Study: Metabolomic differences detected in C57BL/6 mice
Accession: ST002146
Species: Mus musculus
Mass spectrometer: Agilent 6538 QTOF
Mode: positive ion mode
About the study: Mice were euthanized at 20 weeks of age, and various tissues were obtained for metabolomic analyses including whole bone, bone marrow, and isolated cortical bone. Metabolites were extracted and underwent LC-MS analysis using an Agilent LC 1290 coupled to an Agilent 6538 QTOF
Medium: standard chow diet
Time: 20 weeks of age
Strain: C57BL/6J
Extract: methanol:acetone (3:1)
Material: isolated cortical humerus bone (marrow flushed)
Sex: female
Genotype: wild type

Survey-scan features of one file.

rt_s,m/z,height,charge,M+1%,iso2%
1429,896.785,7.1e3,-,-,-
1429,948.803,4.0e3,-,-,-
1429,567.882,3.0e3,-,-,-
1429,1126.761,1.8e3,-,-,-
1429,682.794,1.7e3,-,-,-
1429,240.171,1.4e3,-,-,-
1429,1007.771,1.4e3,-,-,-
1429,329.188,1.3e3,-,-,-
1431,120.983,7.0e3,-,-,-
1431,305.154,5.9e3,-,-,-
1431,282.271,2.2e3,-,-,-
1431,1372.691,2.2e3,-,-,-
1431,840.832,1.7e3,-,-,-
1431,453.157,1.4e3,-,-,-
1431,570.911,1.3e3,-,-,-
1432,149.110,2.0e3,-,-,-
1432,530.855,1.6e3,-,-,-
1432,736.849,1.5e3,-,-,-
1433,447.901,2.7e3,-,-,-
1433,228.949,2.1e3,-,-,-
1433,1076.786,1.9e3,-,-,-
1433,664.883,1.7e3,-,-,-
1433,160.031,1.4e3,-,-,-
1435,802.797,2.6e3,-,-,-
1435,610.910,1.8e3,-,-,-
1435,126.089,1.7e3,-,-,-
1435,908.819,1.5e3,-,-,-
1436,291.116,1.9e3,-,-,-
1436,772.841,1.8e3,-,-,-
1437,708.800,1.8e3,-,-,-
1437,153.116,1.4e3,-,-,-
1437,438.194,1.3e3,-,-,-
1437,788.866,1.3e3,-,-,-
1437,1092.715,1.3e3,-,-,-
1439,437.183,5.1e3,1,27,-
1439,289.119,2.9e3,-,-,-
1439,678.892,2.0e3,-,-,-
1439,159.965,1.7e3,-,-,-
1439,1185.721,1.4e3,-,-,-
1439,288.150,1.4e3,-,-,-
1440,453.164,2.2e3,-,-,-
1440,282.277,2.1e3,-,-,-
1440,650.852,1.6e3,-,-,-
1441,240.230,1.8e3,-,-,-
1441,190.039,1.6e3,-,-,-
1441,706.885,1.4e3,-,-,-
1441,238.949,1.3e3,-,-,-
1441,169.168,1.3e3,-,-,-
1443,1059.777,2.4e3,-,-,-
1443,163.125,1.9e3,-,-,-
1443,311.002,1.7e3,-,-,-
1443,164.925,1.6e3,-,-,-
1444,499.894,2.3e3,-,-,-
1444,369.252,2.1e3,-,-,-
1444,388.935,1.3e3,-,-,-
1446,291.116,2.1e3,-,-,-
1447,610.902,1.9e3,-,-,-
1447,693.834,1.6e3,-,-,-
1447,582.856,1.4e3,-,-,-
1448,231.053,2.6e3,-,-,-
1448,354.886,2.3e3,-,-,-
1448,786.816,2.0e3,-,-,-
1448,399.305,1.3e3,-,-,-
1450,107.965,4.7e3,-,-,-
1450,282.271,2.1e3,-,-,-
1450,786.826,2.0e3,-,-,-
1450,446.886,1.5e3,-,-,-
1450,761.829,1.4e3,-,-,-
1450,776.790,1.4e3,-,-,-
1450,1076.772,1.3e3,-,-,-
1452,556.848,6.1e3,-,-,-
1452,126.969,3.6e3,-,-,-
1452,188.141,1.6e3,-,-,-
1456,104.954,3.3e3,-,-,-
1456,367.030,1.3e3,-,-,-
1458,163.130,2.6e3,-,-,-
1458,447.894,2.5e3,-,-,-
1458,598.842,2.0e3,-,-,-
1458,108.903,1.4e3,-,-,-
1459,598.833,2.0e3,-,-,-
1460,404.912,3.8e3,-,-,-
1460,269.991,1.9e3,-,-,-
1460,369.258,1.7e3,-,-,-
1460,596.894,1.7e3,-,-,-
1460,761.820,1.4e3,-,-,-
1462,162.996,5.7e3,-,-,-
1462,161.013,2.3e3,-,-,-
1462,259.114,1.8e3,-,-,-
1462,354.892,1.8e3,-,-,-
1463,176.062,4.5e3,-,-,-
1465,165.139,1.5e3,-,-,-
1465,378.897,1.4e3,-,-,-
1466,315.181,1.3e3,-,-,-
1467,162.992,5.6e3,-,-,-
1467,116.102,2.3e3,-,-,-
1467,379.907,1.7e3,-,-,-
1469,163.125,2.3e3,-,-,-
1469,189.010,1.5e3,-,-,-
1469,303.135,1.3e3,-,-,-
1470,651.864,2.0e3,-,-,-
1470,282.277,1.6e3,-,-,-
1471,139.100,4.6e3,-,-,-
1471,556.848,4.2e3,-,-,-
1471,231.053,3.1e3,-,-,-
1471,164.925,1.9e3,-,-,-
1471,399.305,1.3e3,-,-,-
1473,213.144,1.7e3,-,-,-
1473,368.417,1.4e3,-,-,-
1474,126.973,3.1e3,-,-,-
1474,804.838,1.4e3,-,-,-
1474,311.923,1.3e3,-,-,-
1475,369.258,1.6e3,-,-,-
1477,336.925,3.6e3,-,-,-
1478,176.141,5.1e3,-,-,-
1478,241.039,1.4e3,-,-,-
1480,379.907,1.6e3,-,-,-
1481,289.155,2.2e3,-,-,-
1481,116.106,1.4e3,-,-,-
1485,107.965,5.2e3,-,-,-
1486,437.190,1.8e3,-,-,-
1488,213.144,1.6e3,-,-,-
1488,413.282,1.3e3,-,-,-
